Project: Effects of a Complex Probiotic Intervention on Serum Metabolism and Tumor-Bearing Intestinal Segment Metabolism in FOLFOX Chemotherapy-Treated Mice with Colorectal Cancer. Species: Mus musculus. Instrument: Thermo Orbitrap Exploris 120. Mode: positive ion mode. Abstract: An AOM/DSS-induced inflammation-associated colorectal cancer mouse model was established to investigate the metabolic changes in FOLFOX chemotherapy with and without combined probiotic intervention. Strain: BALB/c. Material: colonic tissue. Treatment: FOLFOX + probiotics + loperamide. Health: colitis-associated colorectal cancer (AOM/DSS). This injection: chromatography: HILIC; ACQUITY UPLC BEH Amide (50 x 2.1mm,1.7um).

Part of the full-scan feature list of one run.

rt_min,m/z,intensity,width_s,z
0.81,495.307,3.9e5,11,-
0.81,402.321,3.0e5,4,-
0.81,444.331,2.5e5,6,-
0.81,281.149,2.4e5,7,-
0.82,200.237,1.0e6,5,1
0.82,215.102,4.3e5,6,-
0.82,112.058,3.9e5,25,-
0.82,104.992,3.4e5,19,-
0.82,545.271,3.1e5,10,-
0.82,818.594,2.8e5,16,-
0.82,200.128,2.7e5,23,-
0.82,174.022,2.5e5,4,-
0.82,300.326,2.4e5,10,-
0.82,194.154,2.3e5,3,-
0.82,311.221,2.2e5,7,-
0.83,145.072,1.2e6,5,-
0.83,286.310,1.1e6,7,1
0.83,248.124,4.3e5,8,-
0.83,215.054,4.3e5,5,-
0.83,731.608,4.1e5,18,-
0.83,116.045,3.6e5,5,-
0.83,73.040,3.3e5,4,-
0.83,344.315,3.2e5,12,-
0.84,199.080,1.2e6,6,-
0.84,511.302,8.5e5,13,1
0.84,88.076,4.2e5,23,-
0.84,102.066,3.4e5,5,-
0.84,390.285,3.4e5,5,-
0.84,100.076,3.2e5,25,-
0.84,281.095,3.0e5,12,-
0.85,197.064,1.6e6,5,-
0.85,103.050,9.3e5,5,-
0.85,705.585,5.8e5,20,-
0.85,118.086,5.7e5,11,-
0.85,183.061,4.7e5,21,-
0.85,213.038,3.7e5,5,-
0.85,493.292,3.6e5,13,-
0.85,167.081,3.4e5,28,-
0.85,115.050,3.3e5,5,-
0.85,85.040,2.9e5,5,-
0.85,499.303,2.2e5,12,-
0.85,367.172,2.2e5,7,-
0.86,507.269,1.3e6,13,-
0.86,530.345,6.6e5,12,-
0.86,189.066,6.2e5,25,-
0.86,777.585,4.5e5,15,-
0.86,173.071,3.1e5,25,-
0.86,97.039,2.9e5,29,-
0.86,317.182,2.2e5,5,-
0.86,180.087,2.2e5,6,-
0.87,279.231,3.0e6,5,1
0.87,315.253,1.8e6,4,1
0.87,378.321,1.4e6,3,-
0.87,371.217,9.7e5,3,1
0.87,235.119,8.8e5,7,-
0.87,307.201,6.2e5,3,-
0.87,332.315,3.9e5,4,-
0.87,128.082,3.2e5,10,-
0.87,258.145,2.9e5,3,-
0.87,326.089,2.7e5,5,-
0.87,400.305,2.5e5,12,-
0.87,374.290,2.4e5,5,-
0.88,566.332,1.2e6,4,1
0.88,260.160,8.3e5,3,-
0.88,774.560,7.9e5,14,-
0.88,122.081,4.9e5,20,-
0.88,388.269,3.9e5,17,-
0.88,104.070,2.8e5,9,-
0.88,701.561,2.6e5,23,-
0.88,151.123,2.4e5,4,-
0.88,346.258,2.4e5,3,-
0.90,357.278,3.0e6,3,1
0.90,823.548,2.3e6,3,1
0.90,154.097,2.0e6,7,1
0.90,710.592,2.0e6,2,-
0.90,802.622,1.8e6,2,-
0.90,410.326,1.8e6,3,-
0.90,262.139,1.5e6,4,-
0.90,830.650,1.4e6,3,1
0.90,181.028,1.2e6,21,-
0.90,877.579,1.2e6,4,1
0.90,87.288,1.1e6,3,-
0.90,776.581,1.0e6,15,-
0.90,300.289,1.0e6,3,-
0.90,438.358,1.0e6,3,1
0.90,313.273,9.4e5,10,1
0.90,316.284,9.0e5,5,1
0.90,295.226,5.9e5,5,-
0.90,331.247,5.7e5,4,-
0.90,899.561,5.1e5,4,1
0.90,516.233,4.8e5,4,-
0.90,589.301,4.6e5,6,1
0.90,313.237,4.3e5,3,-
0.90,282.279,4.1e5,3,-
0.90,272.294,3.9e5,5,-
0.90,277.216,3.8e5,4,-
0.90,169.060,3.5e5,18,-
0.90,431.255,3.4e5,3,-
0.90,214.253,3.4e5,7,-
0.90,509.288,3.2e5,15,-
0.90,822.535,3.2e5,15,-
0.90,725.559,3.0e5,3,-
0.90,284.294,2.9e5,8,-
0.90,502.314,2.7e5,13,-
0.90,541.364,2.7e5,3,-
0.90,394.277,2.6e5,10,-
0.90,361.208,2.4e5,15,-
0.90,915.535,2.4e5,4,-
0.90,500.259,2.2e5,7,-
0.91,201.087,2.7e6,3,1
0.91,523.243,1.2e6,9,1
0.91,125.038,1.1e6,3,-
0.91,449.266,9.0e5,9,1
0.91,317.211,8.1e5,5,1
0.91,313.154,6.7e5,6,-
0.91,258.279,5.3e5,4,-
0.91,240.095,4.0e5,4,-
0.91,356.104,3.0e5,5,-
0.91,340.130,2.6e5,3,-
0.91,562.350,2.3e5,15,-
0.92,288.155,1.3e6,5,1
0.92,335.221,1.0e6,5,1
0.92,371.229,3.6e5,15,-
0.92,273.091,3.1e5,4,-
0.92,251.102,3.1e5,7,-
0.92,256.069,2.6e5,5,-
0.92,483.272,2.2e5,13,-
0.93,423.214,7.0e5,5,1
0.93,339.137,3.8e5,13,-
0.93,167.048,3.0e5,18,-
0.93,175.086,2.2e5,50,-
0.94,407.240,1.1e6,5,1
0.94,177.066,3.8e5,25,-
0.94,212.103,3.2e5,6,-
0.94,508.272,3.0e5,10,-
0.94,271.140,2.9e5,5,-
0.94,126.102,2.9e5,24,-
0.94,678.470,2.8e5,15,1
0.94,432.419,2.2e5,4,-
0.95,186.221,2.5e6,7,1
0.95,120.055,2.1e6,19,-
0.95,173.107,4.3e5,3,-
0.95,70.029,4.3e5,27,-
0.95,246.133,3.4e5,7,-
0.95,384.195,3.1e5,7,-
0.97,188.201,1.3e6,4,-
0.97,132.102,5.9e5,30,-
0.97,151.061,4.5e5,9,-
0.97,87.055,2.6e5,26,-
0.97,283.103,2.5e5,7,-
0.98,244.129,1.1e6,4,-
0.98,140.002,1.0e6,21,-
0.98,599.369,3.1e5,5,-
1.00,165.051,2.0e6,21,-
1.00,150.112,1.6e6,5,1
1.00,272.160,1.2e6,9,1
1.00,199.001,5.4e5,26,-
1.00,393.225,3.4e5,15,-
1.00,88.050,3.3e5,19,-
1.00,184.108,3.2e5,18,-
1.00,124.024,3.1e5,17,-
1.00,498.401,3.0e5,9,1
1.00,202.216,2.6e5,5,-
1.00,184.003,2.5e5,8,-
1.00,351.215,2.3e5,15,-
1.01,170.092,1.3e6,11,-
1.01,453.343,7.8e5,13,1
1.01,158.165,5.2e5,17,-
1.01,142.035,2.9e5,21,-
1.02,232.129,2.9e6,3,1
1.02,113.046,3.2e5,21,-
1.03,184.064,1.1e6,5,-
1.03,254.111,6.0e5,3,-
1.03,375.130,5.9e5,7,1
1.03,270.085,5.4e5,4,-
1.03,215.102,2.9e5,4,-
1.03,409.199,2.6e5,16,-
1.04,416.300,7.0e5,10,1
1.04,305.153,6.6e5,10,1
1.04,350.210,6.1e5,8,-
1.04,368.167,2.8e5,3,-
1.05,331.205,1.8e6,6,1
1.05,438.358,4.2e5,5,1
1.05,650.439,3.6e5,11,1
1.05,323.109,3.0e5,5,-
1.05,376.306,2.8e5,16,-
1.05,338.091,2.5e5,10,-
1.05,111.091,2.4e5,27,-
1.05,114.091,2.3e5,10,-
1.06,137.059,7.0e5,5,-
1.06,250.093,3.5e5,5,-
1.06,129.066,3.3e5,62,-
1.06,489.214,3.0e5,5,-
1.06,300.253,2.7e5,11,-
1.06,496.317,2.6e5,4,-
1.07,260.053,2.7e5,6,-
1.07,774.538,2.2e5,11,1
1.07,431.255,2.2e5,4,-
1.08,733.996,7.7e5,9,-
1.08,410.326,7.5e5,7,1
1.08,741.098,6.4e5,9,-
1.08,735.993,5.8e5,9,-
1.08,79.230,5.2e5,3,-
1.08,79.452,5.0e5,3,-
1.08,743.095,4.5e5,10,-
1.08,79.008,4.4e5,3,-
1.08,204.097,3.5e5,4,-
1.08,716.024,3.4e5,9,-
1.08,737.990,3.3e5,9,-
1.08,730.002,3.3e5,11,-
1.08,718.021,3.1e5,11,-
1.08,737.104,2.9e5,9,-
1.08,720.018,2.9e5,9,-
1.08,745.092,2.5e5,10,-
1.09,236.113,2.1e6,7,1
1.09,204.086,1.6e6,7,1
1.09,731.999,6.2e5,9,-
1.09,739.101,5.6e5,9,-
1.09,267.058,3.9e5,4,-
1.09,90.091,3.6e5,31,-
1.09,244.079,3.2e5,10,-
1.09,637.369,3.1e5,5,1
1.11,245.076,2.0e6,5,1
1.11,186.076,5.8e5,8,-
1.11,357.278,5.5e5,7,-
1.11,222.097,5.0e5,7,-
1.11,262.103,4.6e5,5,-
1.11,315.106,3.2e5,5,-
1.12,113.034,2.5e6,5,1
1.12,179.040,2.2e6,11,-
1.12,707.075,2.0e6,9,1
1.12,336.053,1.8e6,11,-
1.12,444.056,7.9e5,9,1
1.12,660.063,6.8e5,7,-
1.12,658.066,6.3e5,7,-
1.12,393.050,5.0e5,7,-
1.12,662.060,4.5e5,8,-
1.12,78.786,3.9e5,9,-
1.12,551.061,3.4e5,7,-
1.12,656.069,3.2e5,9,-
1.12,395.047,2.7e5,5,-
1.12,495.063,2.6e5,5,-
1.12,664.057,2.5e5,5,-
1.12,389.056,2.3e5,6,-
1.12,450.047,2.2e5,11,-
1.13,340.047,2.9e6,11,-
1.13,285.047,2.4e6,6,-
1.13,177.043,2.4e6,9,-
1.13,287.044,1.5e6,7,-
1.13,283.050,1.4e6,6,-
1.13,342.044,1.2e6,10,-
1.13,721.054,1.1e6,11,-
1.13,84.081,1.0e6,13,-
1.13,446.053,1.0e6,9,-
1.13,86.060,9.7e5,32,-
1.13,79.230,9.4e5,7,-
1.13,499.056,8.1e5,7,-
1.13,79.008,8.1e5,6,-
1.13,79.452,7.4e5,6,-
1.13,181.037,6.8e5,15,-
1.13,497.059,6.2e5,7,-
1.13,448.050,6.0e5,11,-
1.13,501.054,5.8e5,7,-
1.13,552.060,5.6e5,7,-
1.13,391.053,5.6e5,7,-
1.13,553.058,4.7e5,6,-
1.13,289.041,4.5e5,6,-
1.13,554.057,4.3e5,7,-
1.13,873.074,4.3e5,12,1
1.13,79.674,4.0e5,8,-
1.13,442.059,3.5e5,9,-
1.13,872.076,3.4e5,6,-
1.13,344.041,3.4e5,9,-
1.13,234.108,2.9e5,7,-
1.13,503.051,2.8e5,8,-
1.13,723.052,2.8e5,9,-
1.13,871.076,2.8e5,8,-
1.13,603.066,2.3e5,9,1
1.13,556.054,2.2e5,7,-
1.14,605.063,4.3e5,7,1
1.14,550.062,3.0e5,7,-
1.14,609.057,2.2e5,13,-
1.17,257.113,3.4e5,7,-
1.17,555.055,3.1e5,9,-
1.18,551.320,1.1e6,5,1
1.18,1194.089,8.5e5,9,-
1.18,1192.092,7.8e5,11,-
1.18,1190.094,5.9e5,8,-
1.18,567.294,2.9e5,3,-
1.18,496.420,2.6e5,61,-
1.18,174.185,2.6e5,3,-
1.18,1188.095,2.5e5,9,-
1.18,258.095,2.4e5,6,-
1.18,173.085,2.2e5,17,-
1.20,1196.085,9.5e5,9,1
1.20,210.134,8.5e5,13,-
1.20,272.100,7.1e5,6,-
1.21,177.000,1.4e6,17,-
1.21,311.040,1.0e6,10,-
1.21,766.574,4.7e5,19,1
1.21,200.078,4.4e5,4,-
1.21,160.061,4.4e5,7,-
1.21,115.063,3.8e5,7,-
1.21,168.051,2.7e5,4,-
1.21,136.038,2.5e5,8,-
1.22,154.072,6.2e5,8,-
1.22,794.605,4.9e5,19,-
1.22,178.072,4.3e5,10,-
1.22,409.123,3.3e5,5,-
1.22,268.088,2.8e5,7,-
1.22,819.072,2.4e5,13,-
1.22,1114.582,2.2e5,10,-
1.22,527.322,2.2e5,5,-
1.23,110.035,5.6e5,8,-
1.23,567.142,3.3e5,5,-
1.24,404.142,2.9e6,7,1
1.24,119.035,2.0e6,8,1
1.24,566.381,3.2e5,10,-
1.24,540.446,2.8e5,36,-
1.25,137.056,2.2e6,5,-
1.25,137.032,1.4e6,6,-
1.25,137.058,1.2e6,7,-
1.25,137.061,1.2e6,7,-
1.25,137.003,9.9e5,5,-
1.25,139.046,6.2e5,8,-
1.26,227.970,4.9e5,7,-
1.26,211.996,2.8e5,5,-
1.27,137.005,8.0e5,9,-
1.27,243.944,3.2e5,6,-
1.27,876.069,2.8e5,11,-
1.27,823.067,2.6e5,11,-
1.28,180.032,1.7e6,3,-
1.28,137.066,5.5e5,11,-
1.28,137.019,3.4e5,8,-
1.28,137.078,2.3e5,11,-
1.29,375.144,1.5e6,2,-
1.29,277.062,7.1e5,2,-
1.29,261.088,6.5e5,2,-
1.29,739.100,6.5e5,3,-
1.29,394.147,3.4e5,5,-
1.29,740.086,2.2e5,3,-
1.31,808.583,2.1e6,22,1
1.31,248.124,2.0e6,7,1
1.31,212.957,4.3e5,7,-
1.31,572.334,3.0e5,13,-
1.31,156.984,2.6e5,19,-
1.31,833.586,2.4e5,17,-
1.31,201.087,2.4e5,7,-
1.31,183.101,2.4e5,18,-
1.32,331.205,2.0e6,5,1
1.32,724.527,1.1e6,16,1
1.32,746.605,1.1e6,25,-
1.32,768.552,1.0e6,26,-
1.32,343.295,9.0e5,9,1
1.32,297.126,8.5e5,4,1
1.32,270.107,8.4e5,10,-
1.32,196.983,8.0e5,8,-
1.32,750.542,7.8e5,17,1
1.32,752.558,7.7e5,17,1
1.32,181.009,7.3e5,9,-
1.32,744.552,6.5e5,23,-
1.32,218.113,6.3e5,5,-
1.32,240.095,6.2e5,5,-
1.32,286.080,6.2e5,8,-
1.32,748.527,6.0e5,16,1
1.32,746.567,5.8e5,25,1
1.32,258.108,5.0e5,7,-
1.32,804.551,5.0e5,16,-
1.32,415.208,4.8e5,4,-
1.32,702.542,4.5e5,19,1
1.32,558.318,4.3e5,7,-
1.32,256.069,4.3e5,7,-
1.32,143.082,4.2e5,6,-
1.32,766.536,4.2e5,19,-
1.32,726.539,3.9e5,13,1
1.32,764.522,3.4e5,17,-
1.32,505.036,3.2e5,5,-
1.32,331.030,3.1e5,7,-
1.32,347.008,3.0e5,6,-
1.32,84.286,2.9e5,20,-
1.32,792.550,2.9e5,16,1
1.32,772.524,2.7e5,15,-
1.32,848.556,2.6e5,14,1
1.32,728.558,2.5e5,15,-
1.32,745.593,2.5e5,24,-
1.32,830.566,2.4e5,19,-
1.32,718.537,2.4e5,19,1
1.32,754.534,2.2e5,16,-
1.32,393.224,2.2e5,17,-
1.32,790.619,2.2e5,27,-
1.32,195.099,2.2e5,11,-
1.33,780.551,8.1e5,17,1
1.33,756.553,7.0e5,26,-
1.33,482.422,6.9e5,9,1
1.33,798.540,6.5e5,17,1
1.33,824.555,4.1e5,15,1
1.33,160.024,3.3e5,13,-
1.33,776.555,2.9e5,14,1
1.33,796.582,2.5e5,19,-
1.34,302.088,5.0e5,24,-
